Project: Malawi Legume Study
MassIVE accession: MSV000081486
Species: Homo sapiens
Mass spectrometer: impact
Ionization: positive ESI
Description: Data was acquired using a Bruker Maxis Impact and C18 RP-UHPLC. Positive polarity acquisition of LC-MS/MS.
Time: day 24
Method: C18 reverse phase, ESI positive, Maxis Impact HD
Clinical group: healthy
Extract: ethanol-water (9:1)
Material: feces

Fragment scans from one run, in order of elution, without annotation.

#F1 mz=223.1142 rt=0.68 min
(117.0566 2)
(118.0650 4)
(119.0735 10)
(120.0813 5)
(143.0710 3)
(158.0953 15)
(159.1028 2)
(176.1074 100)
(177.1125 13)
(223.1177 5)

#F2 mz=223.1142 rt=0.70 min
(118.0642 4)
(119.0722 11)
(120.0791 6)
(131.0483 2)
(143.0732 3)
(158.0966 18)
(159.0999 2)
(176.1069 100)
(177.1106 12)
(223.1156 3)

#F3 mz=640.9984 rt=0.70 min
(109.0300 26)
(204.9922 36)
(219.1229 28)
(247.9367 34)
(367.1588 26)
(525.9222 26)
(602.0208 79)
(622.0198 30)
(639.3529 27)
(640.9998 100)

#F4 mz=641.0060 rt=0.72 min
(215.0225 15)
(309.9587 14)
(316.9464 16)
(325.1200 19)
(335.0537 14)
(344.1374 14)
(602.0215 56)
(613.3915 20)
(619.9665 18)
(640.9977 100)

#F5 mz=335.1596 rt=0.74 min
(120.0794 15)
(159.0716 14)
(174.0919 15)
(192.1036 100)
(193.0395 14)
(193.1049 14)
(199.0817 15)
(281.1469 13)
(327.0489 13)
(333.1476 15)

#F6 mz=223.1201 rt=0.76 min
(118.0658 4)
(119.0736 9)
(120.0805 3)
(131.0486 1)
(143.0705 3)
(158.0975 17)
(159.1025 2)
(176.1074 100)
(177.1105 10)

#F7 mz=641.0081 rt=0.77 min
(138.0537 10)
(274.9348 14)
(394.2456 11)
(397.9644 12)
(418.2315 13)
(486.5681 11)
(507.8806 12)
(543.1007 15)
(602.0171 41)
(641.0052 100)

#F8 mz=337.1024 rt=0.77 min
(121.0565 4)
(130.0924 3)
(135.0655 6)
(191.0465 4)
(192.1072 19)
(193.1094 4)
(201.1194 4)
(282.1586 5)
(335.1595 5)
(337.1051 100)

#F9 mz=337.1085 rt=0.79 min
(110.0713 3)
(135.0667 7)
(146.0576 5)
(192.0988 16)
(193.1063 8)
(256.9628 4)
(281.1589 4)
(335.1606 4)
(335.2226 5)
(337.1042 100)

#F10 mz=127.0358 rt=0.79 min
(80.0452 9)
(81.0527 10)
(84.9593 51)
(97.0296 7)
(98.9846 8)
(102.9724 7)
(103.0041 8)
(108.0410 6)
(110.0958 8)
(127.0381 100)

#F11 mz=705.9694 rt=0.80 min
(163.0319 8)
(377.1631 8)
(393.9724 10)
(475.9566 10)
(602.0318 9)
(622.0207 13)
(644.0121 100)
(645.0168 16)
(668.9764 8)
(705.9694 25)

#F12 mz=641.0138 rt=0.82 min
(186.9628 32)
(221.9260 30)
(297.1928 32)
(333.1623 25)
(431.9606 33)
(582.0155 26)
(590.9098 28)
(602.0237 88)
(637.9793 28)
(641.0098 100)

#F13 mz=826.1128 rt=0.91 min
(188.0666 56)
(203.0176 12)
(203.0510 41)
(205.0943 31)
(328.0097 11)
(477.9894 11)
(540.0057 14)
(622.0303 100)
(623.0313 33)
(644.0205 13)

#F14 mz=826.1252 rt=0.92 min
(146.0603 9)
(188.0711 41)
(201.0386 9)
(203.0518 19)
(205.0973 18)
(206.1042 11)
(540.0108 14)
(558.0226 11)
(622.0242 100)
(623.0360 20)

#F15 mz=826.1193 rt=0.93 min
(144.0788 5)
(188.0718 22)
(203.0509 6)
(205.0968 24)
(393.9688 4)
(477.9867 5)
(622.0259 100)
(623.0309 12)
(644.0137 6)
(645.0095 4)

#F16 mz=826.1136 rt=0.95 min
(188.0704 18)
(203.0459 7)
(205.0971 29)
(206.0979 5)
(245.9353 3)
(540.0072 6)
(622.0262 100)
(623.0333 18)
(624.0419 3)
(644.0225 4)

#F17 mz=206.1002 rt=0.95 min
(118.0648 14)
(132.0795 5)
(142.0650 4)
(144.0795 11)
(146.0598 50)
(147.0622 5)
(159.0924 9)
(170.0573 3)
(188.0701 100)
(189.0752 15)

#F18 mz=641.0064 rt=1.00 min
(337.8927 9)
(393.9784 8)
(398.8815 10)
(532.7567 9)
(540.0170 7)
(558.0236 8)
(564.4811 11)
(602.0238 42)
(603.0148 20)
(641.0013 100)

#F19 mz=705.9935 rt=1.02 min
(84.9615 8)
(86.9087 9)
(214.2352 12)
(329.0398 12)
(342.0183 14)
(543.0559 10)
(602.0310 26)
(641.0022 10)
(644.0075 100)
(645.0170 35)

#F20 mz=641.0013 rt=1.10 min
(266.9354 17)
(272.9382 16)
(310.1237 16)
(350.9602 16)
(477.9959 18)
(519.0299 19)
(540.0059 21)
(602.0225 48)
(622.0358 16)
(640.9985 100)

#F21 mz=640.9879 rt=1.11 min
(244.9300 28)
(250.9196 27)
(289.9510 27)
(353.4376 26)
(456.0019 36)
(560.7971 25)
(602.0250 100)
(617.9422 36)
(618.0050 33)
(620.7640 28)

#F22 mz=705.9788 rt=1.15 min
(86.9053 5)
(149.0187 5)
(348.8490 5)
(371.9695 6)
(405.9971 5)
(602.0145 10)
(644.0118 100)
(645.0158 11)
(702.2167 5)
(705.9784 44)

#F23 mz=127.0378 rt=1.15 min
(84.9596 19)
(85.9656 8)
(98.0373 6)
(101.9493 5)
(102.9719 13)
(120.9820 4)
(127.0397 100)

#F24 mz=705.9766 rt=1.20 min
(83.0217 12)
(216.1325 5)
(362.1064 7)
(411.0835 5)
(562.0148 6)
(565.3920 7)
(602.0162 11)
(644.0089 100)
(645.0118 18)
(705.9841 18)

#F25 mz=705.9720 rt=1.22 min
(203.0456 6)
(241.9650 6)
(411.9254 7)
(536.5831 6)
(582.0193 7)
(602.0117 9)
(644.0083 100)
(645.0118 20)
(687.0005 7)
(705.9806 32)

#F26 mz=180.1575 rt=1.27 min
(84.9577 7)
(87.9675 7)
(95.9647 8)
(109.0772 100)
(110.0704 9)
(140.9663 8)
(155.9375 7)
(162.0756 8)
(167.9631 10)
(180.1573 58)

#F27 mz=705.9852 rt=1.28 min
(271.9097 8)
(402.0084 7)
(469.0024 7)
(602.0370 12)
(613.8901 8)
(641.4870 8)
(644.0161 100)
(645.0156 15)
(652.5062 7)
(685.9710 8)

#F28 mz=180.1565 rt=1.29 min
(84.9581 36)
(91.0533 33)
(109.0775 100)
(120.0518 24)
(124.0363 33)
(128.9509 24)
(135.0913 32)
(148.9999 35)
(150.9716 28)
(162.0924 22)

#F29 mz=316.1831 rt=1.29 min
(105.0362 12)
(140.0745 14)
(149.0591 100)
(195.0627 7)
(253.1388 7)
(254.1054 9)
(256.9937 7)
(275.0465 8)
(299.1682 9)
(300.1554 7)

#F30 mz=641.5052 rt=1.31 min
(185.9550 20)
(262.9374 22)
(377.9950 23)
(432.9285 19)
(583.0417 19)
(601.9705 27)
(602.0168 100)
(603.0141 20)
(619.9660 20)
(638.4162 18)

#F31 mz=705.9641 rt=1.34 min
(269.9408 9)
(374.9662 9)
(422.4229 10)
(437.9865 8)
(601.8929 11)
(621.9890 15)
(644.0102 100)
(645.0118 22)
(646.0129 10)
(665.5521 10)

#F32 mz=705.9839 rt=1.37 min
(430.9103 9)
(542.8275 7)
(574.7028 8)
(582.0179 10)
(622.0272 13)
(643.9498 12)
(644.0139 100)
(645.0156 17)
(677.9990 11)
(705.9784 28)

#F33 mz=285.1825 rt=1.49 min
(123.0843 6)
(142.1209 100)
(143.1258 6)
(197.0782 7)
(204.0128 7)
(219.1988 6)
(224.0276 6)
(241.1883 7)
(247.2430 8)
(285.1822 34)

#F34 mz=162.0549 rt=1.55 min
(84.9600 7)
(114.9659 7)
(115.0146 9)
(118.0863 9)
(121.0624 8)
(136.9555 6)
(144.9669 6)
(151.0266 9)
(153.0291 17)
(162.0530 100)

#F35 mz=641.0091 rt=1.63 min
(184.9213 20)
(244.9242 20)
(444.4200 23)
(523.6765 20)
(559.8722 25)
(561.6919 22)
(582.0082 36)
(586.4819 20)
(602.0250 100)
(641.0022 98)

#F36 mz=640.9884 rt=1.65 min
(263.1050 26)
(267.9409 26)
(298.9859 25)
(455.9852 46)
(562.0089 31)
(582.0289 28)
(582.1232 26)
(601.9393 26)
(602.0288 100)
(617.9752 25)

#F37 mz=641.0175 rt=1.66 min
(302.7440 32)
(321.2779 29)
(332.9455 26)
(351.9596 24)
(373.9694 31)
(414.9760 25)
(471.0235 24)
(504.0559 22)
(582.0229 23)
(602.0224 100)

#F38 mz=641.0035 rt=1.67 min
(244.9254 13)
(248.9840 14)
(351.9724 11)
(385.0885 11)
(601.8619 13)
(602.0218 55)
(603.0222 11)
(604.0569 10)
(637.9744 12)
(641.0029 100)

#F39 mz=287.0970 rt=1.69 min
(97.0572 4)
(124.1117 4)
(126.0915 3)
(142.1231 100)
(143.1271 16)
(158.9953 3)
(242.0882 4)
(248.1125 4)
(285.1809 14)
(287.1011 7)

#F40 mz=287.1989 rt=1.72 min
(98.9733 7)
(116.0803 11)
(124.1182 8)
(142.1210 100)
(155.0910 8)
(186.0132 13)
(250.9415 8)
(263.9121 9)
(266.9568 12)
(285.1766 14)

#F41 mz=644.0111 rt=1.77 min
(376.7581 2)
(423.0647 2)
(488.3036 2)
(539.9996 2)
(602.0249 9)
(620.8062 2)
(641.0049 14)
(641.1953 2)
(641.5105 3)
(644.0124 100)

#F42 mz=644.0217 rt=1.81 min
(110.0655 14)
(347.6693 17)
(435.9802 14)
(578.5692 15)
(582.0173 20)
(602.0258 33)
(640.7563 15)
(641.0059 100)
(641.2213 14)
(641.5065 17)

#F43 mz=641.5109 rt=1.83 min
(125.9873 16)
(155.0186 16)
(396.9603 19)
(428.0597 16)
(478.0967 17)
(545.8551 20)
(582.0112 21)
(602.0230 100)
(617.9716 17)
(641.5131 27)

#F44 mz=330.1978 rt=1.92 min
(86.0964 87)
(98.0591 22)
(126.0546 28)
(156.0754 83)
(183.1469 97)
(211.1428 65)
(215.1374 21)
(274.1576 100)
(312.1917 20)
(330.1958 59)

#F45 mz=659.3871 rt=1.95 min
(211.1461 13)
(391.2380 10)
(432.2520 9)
(449.2419 15)
(545.5082 8)
(551.5117 8)
(622.0415 7)
(641.0081 13)
(650.0186 11)
(659.3882 100)

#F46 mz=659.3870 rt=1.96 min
(156.0815 12)
(183.1504 12)
(349.1728 13)
(349.9783 8)
(352.1977 8)
(449.2491 18)
(450.2608 8)
(546.3010 15)
(641.0109 17)
(659.3865 100)

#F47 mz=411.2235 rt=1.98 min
(110.0696 15)
(156.0730 23)
(195.1124 13)
(230.1345 28)
(327.1841 15)
(384.2050 16)
(393.2101 100)
(393.7136 49)
(402.2138 21)
(402.7237 18)

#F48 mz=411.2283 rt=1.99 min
(156.0776 45)
(212.1236 21)
(230.1363 56)
(312.1856 18)
(369.2037 18)
(393.2153 100)
(393.7122 28)
(394.2112 12)
(394.7230 12)
(402.2175 30)

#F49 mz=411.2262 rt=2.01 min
(156.0722 17)
(164.1097 11)
(230.1401 36)
(231.1394 11)
(309.1837 13)
(393.2154 100)
(393.7158 40)
(394.2148 31)
(402.2184 20)
(411.2216 21)

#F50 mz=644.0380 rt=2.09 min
(358.0205 15)
(520.9841 12)
(602.0212 31)
(622.0225 18)
(623.0376 13)
(640.8933 25)
(641.0039 100)
(641.1896 17)
(641.5067 25)
(642.0038 24)

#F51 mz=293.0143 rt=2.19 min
(83.0591 7)
(86.0951 8)
(166.0862 9)
(179.0630 8)
(259.0647 10)
(264.9632 7)
(287.1811 7)
(289.0504 7)
(291.1227 7)
(293.0109 100)

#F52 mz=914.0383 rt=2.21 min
(221.0607 9)
(271.0328 10)
(293.0159 100)
(295.0194 15)
(311.0246 12)
(450.8226 10)
(505.2146 9)
(622.0255 11)
(644.0200 16)
(875.3694 8)

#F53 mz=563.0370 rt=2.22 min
(229.0919 3)
(271.9984 4)
(293.0149 100)
(294.0136 20)
(295.0108 14)
(311.0251 7)
(345.0027 3)
(372.1217 3)
(512.9563 4)
(519.0650 3)

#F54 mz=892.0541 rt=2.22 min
(156.0098 19)
(252.9478 3)
(271.0338 55)
(272.0309 8)
(540.0066 7)
(621.9243 4)
(621.9625 4)
(622.0267 100)
(622.8962 4)
(623.0288 15)

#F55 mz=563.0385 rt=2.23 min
(165.0436 5)
(193.1370 6)
(271.0304 6)
(292.9835 6)
(293.0154 100)
(294.0090 18)
(295.0071 18)
(311.0244 9)
(312.0342 7)
(402.1463 7)

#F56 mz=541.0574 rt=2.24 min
(108.0430 7)
(156.0122 69)
(157.0095 7)
(168.0612 6)
(197.1228 8)
(249.0033 7)
(271.0327 100)
(272.0433 19)
(291.9419 6)
(359.2120 7)

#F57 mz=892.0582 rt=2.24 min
(156.0117 28)
(271.0311 56)
(272.0369 7)
(366.1387 4)
(393.9771 4)
(413.9774 4)
(599.3398 4)
(621.9376 4)
(622.0284 100)
(623.0328 19)

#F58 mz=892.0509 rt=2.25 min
(156.0115 19)
(271.0321 42)
(272.0343 9)
(391.9719 6)
(393.9700 7)
(540.0187 4)
(621.9077 5)
(622.0263 100)
(623.0419 11)
(624.0421 7)

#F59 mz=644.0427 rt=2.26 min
(283.8986 21)
(352.0872 24)
(480.9376 21)
(505.1155 22)
(602.0168 100)
(622.0472 20)
(641.0032 49)
(641.0565 23)
(641.4758 25)
(642.1002 25)

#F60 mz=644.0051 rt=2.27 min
(246.9218 2)
(335.7121 2)
(538.0065 2)
(538.9620 2)
(546.8885 3)
(602.0237 7)
(641.0064 12)
(641.2668 2)
(641.5056 4)
(644.0100 100)

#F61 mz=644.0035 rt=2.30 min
(314.0075 5)
(333.1256 4)
(408.8848 4)
(455.9996 4)
(560.1842 4)
(582.0130 5)
(602.0304 10)
(603.0392 5)
(641.0018 21)
(644.0115 100)

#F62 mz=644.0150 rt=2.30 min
(213.8814 3)
(228.9617 3)
(287.9552 3)
(518.0443 3)
(561.9993 3)
(602.0217 11)
(641.0050 23)
(641.5004 3)
(642.3623 3)
(644.0100 100)

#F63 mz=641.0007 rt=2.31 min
(194.0843 24)
(435.9823 21)
(442.7351 19)
(459.9751 26)
(559.3420 20)
(579.9739 19)
(601.9955 31)
(602.0316 44)
(603.0176 19)
(641.0065 100)

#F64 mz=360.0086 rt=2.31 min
(86.0634 5)
(98.0594 9)
(142.1224 100)
(143.1263 13)
(156.0766 24)
(195.1159 6)
(267.1776 6)
(352.1988 7)
(353.2020 6)
(358.2131 26)

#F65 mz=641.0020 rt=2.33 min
(213.0422 21)
(307.9576 25)
(310.1628 28)
(467.0980 23)
(518.8241 21)
(519.9941 24)
(602.0139 57)
(622.0363 46)
(629.8284 23)
(641.0070 100)

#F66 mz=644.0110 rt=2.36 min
(187.2079 2)
(215.1393 3)
(305.0646 2)
(540.0214 2)
(602.0198 5)
(607.9063 2)
(641.0037 19)
(641.5071 5)
(642.0090 3)
(644.0129 100)

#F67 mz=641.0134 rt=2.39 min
(164.9990 14)
(300.9796 16)
(374.9834 19)
(393.9633 30)
(435.9903 18)
(456.4430 14)
(463.2449 14)
(562.0012 25)
(602.0247 100)
(634.7653 14)

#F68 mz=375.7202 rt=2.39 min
(110.0716 8)
(156.0540 4)
(156.0774 26)
(157.0775 4)
(166.1204 5)
(177.1059 5)
(186.1292 14)
(194.1147 12)
(323.0596 4)
(375.7195 100)

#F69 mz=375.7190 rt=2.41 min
(110.0694 13)
(156.0783 32)
(166.1170 6)
(186.1249 19)
(194.1187 11)
(255.1415 4)
(257.1591 3)
(292.1802 3)
(354.1017 3)
(375.7194 100)

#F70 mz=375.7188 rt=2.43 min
(110.0702 20)
(133.0917 7)
(149.0593 12)
(156.0777 34)
(186.1258 20)
(194.1188 21)
(235.0751 8)
(249.9139 8)
(346.7078 8)
(375.7206 100)

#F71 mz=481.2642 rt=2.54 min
(132.1005 4)
(144.0672 5)
(177.0508 5)
(187.1507 5)
(195.1216 5)
(319.2206 5)
(343.8425 4)
(446.5238 5)
(479.2457 10)
(481.2622 100)

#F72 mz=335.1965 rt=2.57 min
(86.0967 9)
(109.0728 5)
(132.0997 6)
(142.1225 100)
(143.1239 11)
(216.0320 6)
(250.0243 5)
(318.1077 7)
(321.1704 7)
(335.1931 63)

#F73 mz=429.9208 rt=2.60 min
(86.0965 100)
(110.0702 80)
(126.0544 55)
(142.1220 47)
(156.0773 71)
(183.1455 29)
(211.1478 28)
(314.1865 35)
(391.8956 82)
(428.2341 34)

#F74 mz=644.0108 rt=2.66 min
(248.9446 3)
(455.9728 2)
(501.9921 3)
(582.0285 5)
(602.0239 10)
(619.9608 3)
(622.0309 2)
(641.0102 20)
(641.5369 2)
(644.0132 100)

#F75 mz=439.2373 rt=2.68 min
(145.0712 11)
(147.0433 100)
(155.1175 21)
(204.0628 14)
(204.1015 46)
(206.1172 42)
(292.2021 80)
(293.2042 12)
(294.2215 32)
(439.2414 46)

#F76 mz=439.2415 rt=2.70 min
(119.0510 30)
(136.0788 10)
(147.0438 100)
(204.1014 76)
(221.1260 12)
(274.1926 9)
(275.1705 14)
(292.2065 55)
(293.2044 9)
(439.2393 31)

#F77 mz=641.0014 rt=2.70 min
(298.9655 17)
(351.9493 20)
(417.1023 16)
(435.9788 15)
(446.9040 21)
(455.9863 16)
(479.9817 16)
(506.1807 16)
(602.0204 43)
(641.0041 100)

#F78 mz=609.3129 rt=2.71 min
(85.0272 5)
(208.0712 8)
(226.9604 6)
(249.1575 6)
(336.0033 5)
(481.1415 6)
(504.2527 6)
(582.9373 5)
(607.7632 9)
(609.3130 100)

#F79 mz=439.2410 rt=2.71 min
(119.0478 13)
(147.0445 100)
(204.1009 54)
(218.1160 8)
(275.1741 30)
(276.1848 11)
(292.1584 7)
(292.2024 57)
(293.2056 8)
(439.2443 42)

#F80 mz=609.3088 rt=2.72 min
(133.9651 9)
(245.0955 9)
(253.0328 11)
(303.0493 23)
(402.9555 10)
(407.4620 10)
(494.2122 9)
(543.5552 9)
(605.6035 12)
(609.3058 100)

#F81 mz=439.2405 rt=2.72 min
(147.0437 100)
(148.0479 11)
(204.1008 64)
(205.1065 14)
(275.1736 23)
(276.1791 14)
(292.2047 62)
(293.2069 17)
(367.1562 10)
(439.2391 42)

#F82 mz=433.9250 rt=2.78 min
(110.0717 19)
(147.0439 100)
(156.0740 18)
(204.1005 44)
(211.1489 16)
(275.1730 30)
(292.2002 27)
(396.2271 31)
(427.9375 17)
(433.9275 17)

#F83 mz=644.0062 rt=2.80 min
(181.0884 5)
(456.0021 7)
(539.9966 7)
(582.0104 6)
(602.0237 23)
(604.0396 7)
(622.0194 6)
(640.9982 28)
(641.5026 6)
(644.0118 100)

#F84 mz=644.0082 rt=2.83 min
(84.0428 3)
(168.0237 3)
(486.2121 3)
(551.9680 3)
(602.0203 15)
(603.0135 4)
(622.0413 5)
(641.0140 11)
(641.0829 3)
(644.0108 100)

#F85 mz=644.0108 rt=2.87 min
(166.0092 2)
(245.9393 2)
(364.0604 2)
(448.9016 3)
(518.0009 2)
(520.0081 2)
(602.0248 9)
(603.0152 3)
(641.0047 22)
(644.0110 100)

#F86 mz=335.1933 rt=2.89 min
(85.0769 8)
(122.0928 8)
(149.0629 8)
(150.0649 11)
(175.0977 9)
(176.1095 100)
(177.1083 24)
(319.1190 8)
(329.1537 11)
(335.1966 54)

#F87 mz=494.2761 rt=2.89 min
(128.1057 29)
(147.0426 100)
(204.0991 13)
(228.1017 19)
(275.1802 14)
(301.1125 16)
(302.1214 12)
(348.2246 31)
(459.1424 15)
(478.1370 24)

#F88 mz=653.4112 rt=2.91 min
(89.0582 50)
(133.0845 100)
(279.1654 42)
(283.0736 41)
(337.1103 74)
(338.1141 79)
(637.3903 46)
(650.8905 69)
(651.3235 42)
(653.4139 83)

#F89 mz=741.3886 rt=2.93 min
(215.0802 8)
(276.0399 7)
(369.2706 8)
(432.5238 6)
(530.4534 6)
(619.9839 7)
(622.0322 10)
(622.8934 6)
(625.6057 7)
(741.3854 100)

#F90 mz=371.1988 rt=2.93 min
(89.0588 61)
(253.1443 27)
(297.9857 38)
(317.6809 28)
(317.7394 28)
(317.9954 27)
(320.9037 36)
(349.0059 100)
(358.0165 56)
(369.1799 30)

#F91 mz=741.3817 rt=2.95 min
(114.0625 8)
(399.6699 10)
(430.1107 8)
(451.0899 10)
(452.5087 8)
(530.6143 9)
(622.0225 12)
(713.2513 8)
(739.3554 8)
(741.3904 100)

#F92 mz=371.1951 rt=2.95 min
(209.0365 38)
(247.9350 41)
(338.9985 100)
(348.0089 42)
(349.0101 87)
(350.0099 41)
(352.9253 40)
(358.0103 79)
(359.0181 36)
(363.7367 42)

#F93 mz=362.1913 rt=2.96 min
(111.0478 15)
(144.0778 9)
(147.0383 7)
(149.1154 9)
(166.0908 14)
(270.9229 8)
(299.0319 8)
(347.9976 11)
(357.2266 11)
(362.1949 100)

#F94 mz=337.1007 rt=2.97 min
(87.0417 3)
(89.0586 3)
(153.0006 3)
(243.1281 3)
(297.0586 3)
(303.9809 3)
(310.3184 5)
(313.2126 3)
(327.1981 3)
(337.1052 100)

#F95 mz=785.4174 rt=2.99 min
(168.0393 19)
(204.0871 14)
(256.9445 12)
(397.8940 14)
(465.0115 15)
(494.0398 12)
(593.5991 15)
(622.0350 16)
(703.5104 14)
(785.4171 100)

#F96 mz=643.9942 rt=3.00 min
(252.9300 29)
(348.0038 41)
(412.3561 28)
(520.0068 29)
(602.0328 39)
(603.0272 35)
(633.7925 25)
(641.0086 100)
(641.5034 37)
(641.9960 29)

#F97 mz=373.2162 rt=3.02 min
(89.0597 71)
(144.0767 42)
(166.0792 51)
(188.1041 67)
(247.9322 44)
(293.9693 38)
(338.9977 61)
(339.0215 43)
(348.0124 45)
(349.0192 100)

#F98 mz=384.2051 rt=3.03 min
(156.0805 13)
(166.1225 8)
(198.1487 54)
(301.1007 8)
(307.9933 9)
(320.0068 8)
(335.2101 8)
(346.1738 9)
(382.2287 28)
(384.2035 100)

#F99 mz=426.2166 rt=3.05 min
(89.0594 11)
(165.1280 9)
(236.0959 12)
(236.1794 11)
(252.1325 10)
(318.6755 12)
(355.2159 9)
(377.1985 9)
(415.2223 11)
(426.2172 100)

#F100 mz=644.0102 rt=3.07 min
(538.0069 3)
(582.0152 3)
(602.0258 10)
(603.0193 4)
(622.0274 2)
(637.9734 3)
(640.9999 18)
(641.5012 9)
(642.0086 4)
(644.0112 100)

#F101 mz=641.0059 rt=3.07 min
(188.9603 15)
(191.9621 18)
(329.1728 17)
(393.1589 15)
(476.0012 17)
(499.5836 16)
(540.0079 15)
(588.3976 18)
(602.0223 39)
(641.0035 100)

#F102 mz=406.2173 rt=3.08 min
(99.0781 9)
(173.0783 8)
(188.1069 8)
(220.9628 8)
(296.1821 9)
(339.2174 10)
(376.0215 11)
(384.2336 12)
(404.1921 17)
(406.2225 100)

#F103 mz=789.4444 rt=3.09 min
(137.0653 13)
(197.0043 11)
(261.1205 15)
(358.1561 13)
(467.9645 12)
(476.0220 12)
(576.9338 12)
(644.0087 20)
(671.2402 12)
(789.4459 100)

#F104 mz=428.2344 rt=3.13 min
(115.0487 11)
(142.1247 10)
(210.1164 11)
(253.1010 11)
(301.0534 13)
(324.1119 15)
(406.0367 11)
(410.2665 10)
(426.2181 10)
(428.2345 100)

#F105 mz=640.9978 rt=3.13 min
(200.9832 21)
(244.8988 19)
(265.1377 21)
(484.1245 20)
(507.0984 20)
(542.0052 20)
(581.9990 28)
(601.9525 18)
(602.0130 75)
(640.9960 100)

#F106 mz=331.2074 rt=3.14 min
(129.1057 2)
(149.0597 13)
(172.1420 2)
(236.0030 2)
(255.9173 2)
(271.1611 2)
(287.0464 2)
(291.1080 2)
(329.1926 9)
(331.2097 100)

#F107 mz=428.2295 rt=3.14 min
(219.0724 8)
(292.1021 8)
(300.0568 11)
(306.0456 8)
(339.2314 7)
(425.2322 10)
(425.7283 8)
(426.0223 7)
(426.2249 9)
(428.2308 100)

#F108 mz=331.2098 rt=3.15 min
(105.0422 3)
(149.0117 3)
(149.0557 7)
(183.1396 2)
(222.2021 2)
(289.1454 2)
(307.0518 2)
(313.1760 2)
(329.1929 11)
(331.2092 100)

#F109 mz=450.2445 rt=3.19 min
(133.0847 13)
(166.0942 16)
(202.0834 11)
(210.1116 16)
(232.1288 11)
(242.9698 11)
(373.8763 11)
(413.4853 11)
(429.4819 11)
(450.2461 100)

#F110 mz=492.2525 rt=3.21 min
(149.0290 15)
(217.0323 10)
(243.1415 14)
(267.1345 10)
(274.1333 9)
(387.2270 10)
(428.9507 11)
(489.2464 10)
(490.2989 11)
(492.2563 100)

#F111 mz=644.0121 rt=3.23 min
(282.0221 2)
(351.9600 3)
(397.4353 4)
(417.0929 2)
(602.0225 11)
(619.3040 3)
(622.0433 3)
(640.9975 19)
(641.5104 8)
(644.0115 100)

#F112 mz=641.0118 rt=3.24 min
(249.0305 53)
(288.8083 55)
(409.1720 45)
(475.1438 46)
(518.6337 45)
(538.0072 45)
(582.0118 51)
(602.0135 100)
(637.9643 47)
(641.0111 62)

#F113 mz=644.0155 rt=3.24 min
(305.1663 2)
(358.9822 2)
(457.9713 2)
(540.0037 2)
(573.1266 2)
(602.0223 12)
(623.3676 2)
(640.9961 9)
(642.0042 2)
(644.0129 100)

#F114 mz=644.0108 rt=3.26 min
(159.0867 2)
(575.6419 2)
(588.3390 2)
(602.0130 9)
(622.0338 3)
(641.0071 16)
(641.2976 2)
(641.5125 3)
(642.0024 3)
(644.0116 100)

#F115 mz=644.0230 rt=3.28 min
(160.9433 21)
(349.9732 31)
(519.0012 22)
(582.0372 30)
(596.5831 21)
(602.0229 22)
(605.9971 21)
(640.9987 100)
(641.3203 22)
(642.3795 40)

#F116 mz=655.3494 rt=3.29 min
(294.0063 8)
(337.1027 11)
(433.9866 9)
(508.9877 9)
(542.2916 8)
(600.3682 10)
(644.3619 27)
(652.8480 27)
(653.3425 14)
(655.3534 100)

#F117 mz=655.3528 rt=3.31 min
(177.1067 11)
(227.0910 8)
(447.1330 9)
(480.2361 9)
(518.2244 8)
(521.3276 9)
(628.8838 12)
(652.3380 16)
(652.8433 15)
(655.3522 100)

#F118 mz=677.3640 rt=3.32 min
(133.0875 18)
(439.2453 17)
(645.1357 13)
(666.3659 27)
(666.8696 15)
(667.3845 14)
(674.3583 34)
(674.8625 27)
(675.3651 17)
(677.3623 100)
